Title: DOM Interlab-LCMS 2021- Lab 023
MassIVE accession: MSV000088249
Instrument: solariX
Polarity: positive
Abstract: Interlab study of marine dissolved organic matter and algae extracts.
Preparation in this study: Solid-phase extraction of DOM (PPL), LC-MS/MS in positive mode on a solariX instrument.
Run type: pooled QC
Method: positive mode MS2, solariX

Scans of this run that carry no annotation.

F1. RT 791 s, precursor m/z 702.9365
strong (>30%): 445.1233 371.1034 429.0915
medium (5-30%): 446.1223 447.1198 372.1025 430.0902 355.0721 667.1805 373.1003 431.0882 668.1815 315.0950 297.0842 372.1086 223.0649 519.1423
weak (<5%): 669.1783 463.1336 430.0977 448.1183 447.1290

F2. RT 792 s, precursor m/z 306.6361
strong (>30%): 223.0616 267.0007 186.0515
medium (5-30%): 151.0974 281.0529 291.2549

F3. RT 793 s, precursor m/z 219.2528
strong (>30%): 214.5458
medium (5-30%): 148.3748 152.0622 176.9695 148.7081

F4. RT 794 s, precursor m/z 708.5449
strong (>30%): 445.1227 446.1222
medium (5-30%): 429.0908 373.1000 447.1194 445.1013 445.1441
weak (<5%): 449.1158 431.0878 223.0613 448.1179 445.0929 445.1528 433.0847 374.0989 375.0968 371.1032 372.1024

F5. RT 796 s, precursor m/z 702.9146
strong (>30%): 445.1228 371.1033 429.0912
medium (5-30%): 446.1215 372.1025 297.0842 447.1194 315.0949 355.0720 430.0900 223.0649 373.1001 667.1803 431.0880 668.1810 372.1085 519.1420
weak (<5%): 669.1780 463.1334 298.0840 430.0980 316.0946 356.0713 448.1181 447.1286

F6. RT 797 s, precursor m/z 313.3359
strong (>30%): 223.0649
medium (5-30%): 298.0837 186.0516 267.0007 224.0645 281.0528 225.0619
weak (<5%): 241.0756 299.0635 207.0336 248.9900 224.0683

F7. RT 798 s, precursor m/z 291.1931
strong (>30%): 223.0649 151.0974
medium (5-30%): 215.0456 176.9695 281.0528 224.0645

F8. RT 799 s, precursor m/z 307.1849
strong (>30%): 151.0974
medium (5-30%): 291.2546 223.0649 152.1008 176.9695 298.0836

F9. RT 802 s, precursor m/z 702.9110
strong (>30%): 445.1226 371.1033 429.0910
medium (5-30%): 446.1214 297.0841 372.1024 223.0649 447.1193 315.0949 355.0718 430.0897 373.1001 667.1801 431.0878 372.1085 446.1293 668.1805 247.2283
weak (<5%): 669.1776 519.1418 463.1333 298.0838 430.0977 316.0945 356.0711 448.1180 447.1284

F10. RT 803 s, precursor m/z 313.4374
strong (>30%): 247.2282 292.2581 299.0635 157.1202 311.1966 224.0644 241.0755 281.0528 176.9695 267.0008

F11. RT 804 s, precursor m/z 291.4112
strong (>30%): 151.0974 185.5517
medium (5-30%): 247.2282 214.5457 176.9696

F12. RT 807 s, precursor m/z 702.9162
strong (>30%): 445.1225 371.1033 429.0910
medium (5-30%): 446.1213 223.0649 372.1024 297.0841 447.1192 315.0948 430.0898 355.0719 373.1001 431.0878 667.1801 372.1083 668.1806 446.1292 291.2546
weak (<5%): 519.1418 463.1332 669.1770 430.0979 298.0838 356.0713 224.0645 447.1283 448.1178
